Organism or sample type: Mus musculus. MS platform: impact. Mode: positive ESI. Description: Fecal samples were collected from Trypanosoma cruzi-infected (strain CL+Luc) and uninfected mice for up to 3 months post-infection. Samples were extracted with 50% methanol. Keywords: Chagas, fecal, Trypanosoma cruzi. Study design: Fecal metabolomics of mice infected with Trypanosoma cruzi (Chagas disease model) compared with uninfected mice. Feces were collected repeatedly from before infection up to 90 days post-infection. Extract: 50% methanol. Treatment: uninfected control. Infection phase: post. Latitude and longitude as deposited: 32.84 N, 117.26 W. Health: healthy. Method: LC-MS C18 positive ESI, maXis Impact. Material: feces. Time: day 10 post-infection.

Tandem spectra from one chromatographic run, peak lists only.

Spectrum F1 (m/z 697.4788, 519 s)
Large (over 25%): m/z 99.0851 / 115.0800 / 117.0950 / 157.1267 / 175.1368 / 233.1759 / 563.3399 / 621.3867 / 679.4218
Small (up to 25%): m/z 117.0590 / 133.0900 / 447.2582 / 505.2986 / 505.3382

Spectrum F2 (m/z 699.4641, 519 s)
Large (over 25%): m/z 699.4587
Small (up to 25%): m/z 117.0594 / 117.0956 / 157.1067 / 157.1250 / 175.1371 / 389.2129 / 389.2511 / 447.2531 / 447.2937 / 505.3052 / 563.3426 / 621.3857 / 679.4208

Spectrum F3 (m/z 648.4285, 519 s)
Large (over 25%): m/z 612.9174 / 648.4249
Small (up to 25%): m/z 99.0850 / 117.0949 / 175.1367 / 389.2540 / 461.2755 / 612.4146 / 613.4150 / 621.4212 / 645.0799 / 645.4095 / 645.4634 / 645.7459

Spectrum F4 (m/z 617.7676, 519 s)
Large (over 25%): m/z 99.0851 / 115.0805 / 117.0953 / 133.0882 / 157.1242 / 175.1364 / 389.2558 / 447.2954 / 481.2610 / 484.2951 / 505.3343 / 539.3038 / 563.3776 / 597.3440

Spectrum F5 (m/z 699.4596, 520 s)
Large (over 25%): m/z 699.4593
Small (up to 25%): m/z 99.0870 / 115.0786 / 117.0586 / 117.0952 / 175.1369 / 186.1247 / 233.1769 / 313.1996 / 389.2507 / 447.2629 / 447.2928 / 505.3016 / 621.3856

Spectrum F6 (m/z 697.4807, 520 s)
Large (over 25%): m/z 99.0844 / 108.0906 / 115.0798 / 117.0580 / 117.0954 / 175.1365 / 186.1283 / 233.1770 / 331.2100 / 389.2186 / 389.2511 / 447.2664 / 505.3021 / 563.3421

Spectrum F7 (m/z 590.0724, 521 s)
Large (over 25%): m/z 117.0952 / 133.0897 / 175.1351 / 177.1158 / 233.1777 / 331.2108 / 389.2495 / 447.2933 / 505.3340 / 563.3729 / 567.3389 / 587.5484
Small (up to 25%): m/z 157.1079 / 498.3158

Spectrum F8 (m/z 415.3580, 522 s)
Large (over 25%): m/z 151.0786
Small (up to 25%): m/z 123.0828 / 135.0865 / 152.0828 / 165.0961 / 177.0944 / 191.1092 / 192.1104 / 205.1237

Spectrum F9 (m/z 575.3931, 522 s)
Large (over 25%): m/z 117.0957 / 175.1369 / 177.1167 / 313.2025 / 331.2106 / 371.2479 / 389.2491 / 447.2928 / 505.3284 / 523.3109
Small (up to 25%): m/z 233.1784 / 349.1812 / 563.3723 / 573.3623

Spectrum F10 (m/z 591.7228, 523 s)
Large (over 25%): m/z 591.7220
Small (up to 25%): m/z 117.0957 / 133.0911 / 175.1381 / 177.1132 / 313.2000 / 371.2374 / 389.2523 / 393.2117 / 440.2672 / 447.2940 / 505.3355 / 563.3755 / 567.3327

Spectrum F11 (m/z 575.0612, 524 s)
Large (over 25%): m/z 115.0795 / 117.0952 / 133.0900 / 175.1357 / 233.1820 / 313.2003 / 349.1837 / 389.2495 / 407.2289 / 447.2905 / 505.3342 / 563.3734
Small (up to 25%): m/z 87.0485 / 157.1251

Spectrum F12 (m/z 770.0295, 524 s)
Large (over 25%): m/z 99.0841 / 103.0427 / 115.0801 / 117.0952 / 157.1267 / 175.1366 / 186.1271 / 233.1777 / 389.2523 / 447.2943 / 505.3313 / 593.3511 / 651.3927 / 767.4774

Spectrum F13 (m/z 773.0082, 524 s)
Large (over 25%): m/z 773.0096
Small (up to 25%): m/z 99.0845 / 117.0946 / 175.1361 / 186.1276 / 233.1780 / 389.2509 / 447.2958 / 505.3334 / 535.3123 / 593.3526 / 651.3950 / 709.4321 / 767.4722

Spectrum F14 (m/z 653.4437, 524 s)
Large (over 25%): m/z 89.0642 / 99.0849 / 117.0964 / 133.0897 / 144.0815 / 175.1357 / 177.1161 / 233.1785 / 389.2528 / 393.2108 / 447.2940 / 595.3998 / 595.7274 / 650.0787

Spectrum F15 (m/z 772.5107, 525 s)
Large (over 25%): m/z 772.5078
Small (up to 25%): m/z 99.0848 / 117.0955 / 157.1257 / 175.1367 / 186.1268 / 233.1768 / 389.2507 / 419.2285 / 447.2978 / 505.3344 / 593.3519 / 709.4327 / 767.4727

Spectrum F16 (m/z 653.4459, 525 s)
Large (over 25%): m/z 87.0499 / 99.0845 / 115.0804 / 117.0954 / 133.0906 / 157.1258 / 175.1362 / 177.1140 / 233.1783 / 389.2581 / 447.2887 / 595.3942 / 595.7355 / 650.4276

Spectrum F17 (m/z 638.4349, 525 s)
Large (over 25%): m/z 89.0648 / 99.0847 / 115.0814 / 117.0952 / 133.0901 / 144.0821 / 157.1264 / 175.1349 / 177.1197 / 233.1790 / 389.2490 / 447.2968 / 505.3353 / 635.4042

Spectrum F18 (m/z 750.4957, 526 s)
Large (over 25%): m/z 750.4951
Small (up to 25%): m/z 117.0952 / 157.1077 / 175.1356 / 186.1268 / 233.1784 / 375.2039 / 389.2525 / 447.2938 / 505.3327 / 747.4880 / 747.8214 / 748.1534 / 748.4902

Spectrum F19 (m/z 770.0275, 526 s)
Large (over 25%): m/z 99.0848 / 115.0797 / 117.0952 / 157.1265 / 175.1360 / 186.1294 / 233.1775 / 331.2110 / 389.2541 / 447.2955 / 505.3354 / 535.3099 / 766.5201 / 767.4808

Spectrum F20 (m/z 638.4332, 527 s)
Large (over 25%): m/z 89.0633 / 99.0859 / 115.0794 / 117.0955 / 133.0898 / 157.1257 / 175.1381 / 177.1165 / 233.1778 / 389.2506 / 447.2947 / 481.2612 / 505.3358 / 621.4230

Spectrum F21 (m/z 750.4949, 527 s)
Large (over 25%): m/z 750.4940
Small (up to 25%): m/z 117.0955 / 175.1363 / 186.1280 / 389.2523 / 433.2411 / 447.2944 / 505.3338 / 549.3244 / 665.4086 / 747.4841 / 747.8195 / 748.1539 / 748.4870

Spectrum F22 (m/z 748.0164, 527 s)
Large (over 25%): m/z 117.0957 / 175.1369 / 744.8481 / 745.1824 / 745.5167 / 745.8495
Small (up to 25%): m/z 99.0849 / 157.1267 / 186.1275 / 233.1772 / 389.2524 / 447.2927 / 607.3615 / 723.4517

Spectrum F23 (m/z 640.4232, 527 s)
Large (over 25%): m/z 640.4204
Small (up to 25%): m/z 115.0796 / 117.0955 / 133.0913 / 157.1261 / 175.1369 / 177.1165 / 313.2021 / 389.2552 / 429.2847 / 447.2922 / 505.3364 / 563.3787 / 621.4197

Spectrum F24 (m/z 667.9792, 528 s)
Large (over 25%): m/z 99.0862 / 117.0955 / 157.1071 / 157.1259 / 175.1358 / 186.1279 / 233.1777 / 331.2132 / 389.2521 / 447.2933 / 505.3370 / 563.3772 / 621.4201 / 664.4302

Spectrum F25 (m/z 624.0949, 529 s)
Large (over 25%): m/z 89.0654 / 117.0953 / 133.0906 / 175.1357 / 389.2557 / 447.2939 / 505.3325 / 622.0305
Small (up to 25%): m/z 157.1287 / 177.1171 / 233.1800 / 437.2392 / 563.3763 / 621.4156

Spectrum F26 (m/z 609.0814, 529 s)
Large (over 25%): m/z 87.0488 / 99.0846 / 115.0803 / 117.0941 / 133.0895 / 144.0802 / 157.1273 / 175.1349 / 177.1154 / 233.1788 / 389.2495 / 447.2928 / 505.3391 / 535.3476

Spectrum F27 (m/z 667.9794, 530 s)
Large (over 25%): m/z 99.0854 / 117.0953 / 157.1252 / 175.1357 / 313.2005 / 331.2126 / 389.2525 / 447.2946 / 505.3363 / 563.3757 / 621.4156 / 664.4231 / 664.7612 / 665.0933

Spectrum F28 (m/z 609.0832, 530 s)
Large (over 25%): m/z 87.0501 / 89.0635 / 99.0863 / 115.0797 / 117.0951 / 133.0898 / 175.1361 / 313.1993 / 331.2101 / 389.2530 / 447.2951 / 505.3410 / 563.3727 / 567.3322

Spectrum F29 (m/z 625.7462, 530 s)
Large (over 25%): m/z 625.7452
Small (up to 25%): m/z 89.0653 / 117.0955 / 133.0903 / 175.1380 / 233.1777 / 331.2101 / 389.2518 / 437.2392 / 447.2959 / 505.3358 / 563.3766 / 611.3604 / 621.4182

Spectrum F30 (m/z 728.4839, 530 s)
Large (over 25%): m/z 728.4810
Small (up to 25%): m/z 117.0960 / 157.1264 / 175.1359 / 233.1772 / 389.2161 / 389.2508 / 447.2599 / 447.2923 / 505.3268 / 563.3405 / 563.3688 / 621.3852 / 679.4238

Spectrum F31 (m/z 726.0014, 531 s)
Large (over 25%): m/z 117.0955 / 157.1256 / 175.1359 / 233.1785 / 389.2175 / 389.2519 / 447.2568 / 447.2913 / 505.2988 / 621.3889
Small (up to 25%): m/z 99.0847 / 115.0784 / 117.0589 / 563.3418

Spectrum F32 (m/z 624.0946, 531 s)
Large (over 25%): m/z 117.0943 / 175.1363 / 177.1141 / 313.1992 / 331.2114 / 389.2527 / 437.2363 / 447.2941 / 505.3370 / 563.3762 / 611.3602 / 621.4195 / 622.0294
Small (up to 25%): m/z 89.0661

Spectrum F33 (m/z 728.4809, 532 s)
Large (over 25%): m/z 728.4814
Small (up to 25%): m/z 99.0853 / 117.0952 / 157.1071 / 175.1364 / 186.1266 / 233.1778 / 389.2500 / 447.2603 / 447.2951 / 505.3348 / 563.3434 / 621.3851 / 679.4292

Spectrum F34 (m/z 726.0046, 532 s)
Large (over 25%): m/z 99.0841 / 115.0792 / 117.0956 / 157.1246 / 175.1364 / 186.1278 / 233.1786 / 389.2531 / 447.2615 / 447.2973 / 505.3017 / 505.3372 / 621.3795 / 722.4942

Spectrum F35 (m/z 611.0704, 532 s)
Large (over 25%): m/z 611.0681
Small (up to 25%): m/z 117.0954 / 133.0904 / 175.1370 / 313.2004 / 331.2102 / 371.2406 / 389.2529 / 393.2134 / 447.2941 / 469.2946 / 505.3344 / 563.3806 / 567.3367

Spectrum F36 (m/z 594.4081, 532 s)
Large (over 25%): m/z 87.0496 / 99.0858 / 117.0959 / 133.0889 / 157.1266 / 175.1354 / 233.1784 / 331.2133 / 349.1857 / 389.2536 / 447.2910 / 505.3320 / 563.3727 / 581.3537

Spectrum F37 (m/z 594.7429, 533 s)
Large (over 25%): m/z 117.0938 / 133.0894 / 175.1368 / 177.1154 / 233.1791 / 331.2087 / 349.1888 / 389.2535 / 407.2276 / 447.2941 / 505.3355 / 563.3775 / 581.3507 / 582.3547

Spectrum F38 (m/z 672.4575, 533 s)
Large (over 25%): m/z 670.4562
Small (up to 25%): m/z 89.0645 / 99.0853 / 117.0959 / 133.0901 / 175.1367 / 177.1162 / 233.1763 / 349.1877 / 389.2523 / 614.7434 / 669.1033 / 669.4467 / 669.9493

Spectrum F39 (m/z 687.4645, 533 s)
Large (over 25%): m/z 87.0496 / 99.0841 / 115.0804 / 117.0955 / 133.0900 / 144.0814 / 157.1261 / 175.1356 / 177.1166 / 233.1765 / 447.2918 / 629.4174 / 629.7681 / 684.4416

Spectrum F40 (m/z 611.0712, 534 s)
Large (over 25%): m/z 611.0693
Small (up to 25%): m/z 99.0847 / 117.0955 / 133.0895 / 175.1369 / 313.1992 / 389.2507 / 393.2101 / 411.2535 / 447.2944 / 505.3341 / 556.3505 / 563.3779 / 567.3332

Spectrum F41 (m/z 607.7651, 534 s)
Large (over 25%): m/z 87.0497 / 117.0951 / 133.0907 / 175.1353 / 313.2028 / 371.2415 / 389.2550 / 393.2090 / 447.2909 / 505.3360 / 563.3766 / 605.3883 / 605.7280 / 606.0638

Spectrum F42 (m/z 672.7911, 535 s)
Large (over 25%): m/z 670.4569 / 670.9576
Small (up to 25%): m/z 87.0483 / 89.0654 / 99.0854 / 115.0786 / 117.0951 / 133.0891 / 175.1362 / 233.1771 / 505.3386 / 669.4460 / 669.7633 / 669.9515

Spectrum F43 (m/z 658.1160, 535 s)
Large (over 25%): m/z 89.0645 / 99.0849 / 115.0806 / 117.0957 / 133.0896 / 157.1260 / 175.1357 / 177.1164 / 233.1790 / 389.2509 / 447.2912 / 505.3348 / 637.4126 / 655.0931

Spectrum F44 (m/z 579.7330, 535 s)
Large (over 25%): m/z 87.0483 / 117.0962 / 133.0901 / 175.1358 / 313.2025 / 331.2088 / 363.1997 / 389.2512 / 447.2965 / 454.2861 / 479.2840 / 505.3360 / 537.3233 / 563.3774

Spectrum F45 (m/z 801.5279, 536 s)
Large (over 25%): m/z 801.5292
Small (up to 25%): m/z 99.0847 / 117.0954 / 157.1073 / 157.1252 / 175.1366 / 186.1278 / 233.1770 / 389.2520 / 447.2936 / 505.3354 / 563.3737 / 651.3952 / 767.4769

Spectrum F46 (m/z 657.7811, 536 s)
Large (over 25%): m/z 89.0647 / 99.0863 / 115.0803 / 117.0949 / 133.0903 / 157.1259 / 175.1373 / 177.1156 / 233.1773 / 389.2465 / 447.2976 / 505.3349 / 623.4002 / 654.7603

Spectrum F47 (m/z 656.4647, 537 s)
Large (over 25%): m/z 89.0636 / 99.0856 / 115.0787 / 117.0963 / 133.0900 / 157.1255 / 175.1360 / 177.1156 / 233.1781 / 389.2545 / 447.2934 / 505.3329 / 654.4141 / 654.7556

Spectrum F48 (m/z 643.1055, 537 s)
Large (over 25%): m/z 89.0654 / 99.0855 / 115.0803 / 117.0953 / 133.0907 / 157.1254 / 175.1369 / 177.1164 / 233.1783 / 389.2491 / 447.2926 / 535.3409 / 637.4169 / 640.4207

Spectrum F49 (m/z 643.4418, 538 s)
Large (over 25%): m/z 87.0496 / 89.0643 / 99.0856 / 115.0804 / 117.0955 / 133.0910 / 157.1248 / 175.1371 / 177.1148 / 233.1768 / 447.2956 / 521.3330 / 621.4167 / 640.4131

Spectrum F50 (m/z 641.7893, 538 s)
Large (over 25%): m/z 87.0482 / 89.0650 / 99.0845 / 115.0799 / 117.0947 / 133.0898 / 175.1362 / 177.1146 / 389.2516 / 433.2704 / 447.2969 / 637.4103 / 639.4000 / 640.0856

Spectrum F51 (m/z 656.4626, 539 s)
Large (over 25%): m/z 99.0854 / 117.0952 / 133.0898 / 157.1261 / 175.1356 / 177.1136 / 233.1775 / 389.2529 / 447.2954 / 505.3382 / 563.3724 / 597.3514 / 654.4229 / 654.7621

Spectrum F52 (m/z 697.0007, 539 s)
Large (over 25%): m/z 115.0795 / 117.0950 / 157.1260 / 175.1367 / 186.1272 / 233.1780 / 313.2029 / 331.2118 / 389.2522 / 447.2942 / 505.3360 / 563.3778 / 621.4191 / 679.4642

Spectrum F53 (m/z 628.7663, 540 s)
Large (over 25%): m/z 87.0487 / 89.0653 / 115.0797 / 117.0959 / 133.0895 / 157.1261 / 175.1366 / 177.1172 / 233.1782 / 389.2561 / 447.2916 / 505.3317 / 535.3506 / 563.3734

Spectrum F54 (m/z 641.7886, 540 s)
Large (over 25%): m/z 115.0792 / 117.0950 / 133.0893 / 157.1257 / 175.1363 / 233.1770 / 389.2533 / 437.2354 / 447.2920 / 491.3057 / 505.3335 / 563.3759 / 639.4070 / 639.7349

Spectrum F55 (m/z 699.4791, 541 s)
Large (over 25%): m/z 699.4788
Small (up to 25%): m/z 117.0953 / 157.1082 / 175.1368 / 186.1280 / 233.1774 / 313.1976 / 331.2108 / 389.2531 / 447.2936 / 505.3357 / 563.3774 / 621.4213 / 679.4620

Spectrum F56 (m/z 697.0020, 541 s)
Large (over 25%): m/z 117.0952 / 157.1257 / 175.1363 / 186.1272 / 233.1774 / 389.2521 / 447.2952 / 505.3348 / 563.3769 / 621.4207 / 679.4622 / 693.4579 / 693.7908 / 694.1252

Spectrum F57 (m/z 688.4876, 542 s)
Large (over 25%): m/z 99.0843 / 115.0794 / 117.0955 / 133.0902 / 157.1251 / 175.1366 / 233.1774 / 389.2521 / 447.2923 / 505.3351 / 563.3774 / 621.4202
Small (up to 25%): m/z 108.0904 / 331.2097

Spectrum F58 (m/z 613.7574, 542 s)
Large (over 25%): m/z 89.0652 / 99.0856 / 115.0795 / 117.0962 / 133.0903 / 175.1355 / 177.1150 / 389.2530 / 433.2753 / 447.2920 / 505.3334 / 563.3751 / 611.3922 / 611.8940

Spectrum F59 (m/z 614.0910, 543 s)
Large (over 25%): m/z 89.0652 / 99.0854 / 117.0956 / 133.0900 / 175.1366 / 233.1788 / 349.1862 / 355.0744 / 389.2516 / 447.2957 / 505.3333 / 563.3784 / 611.3920 / 611.8964

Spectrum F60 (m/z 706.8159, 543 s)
Large (over 25%): m/z 87.0489 / 89.0645 / 99.0859 / 115.0797 / 117.0952 / 133.0900 / 157.1257 / 166.0942 / 175.1362 / 177.1167 / 233.1780 / 349.1846 / 507.3160 / 670.4579
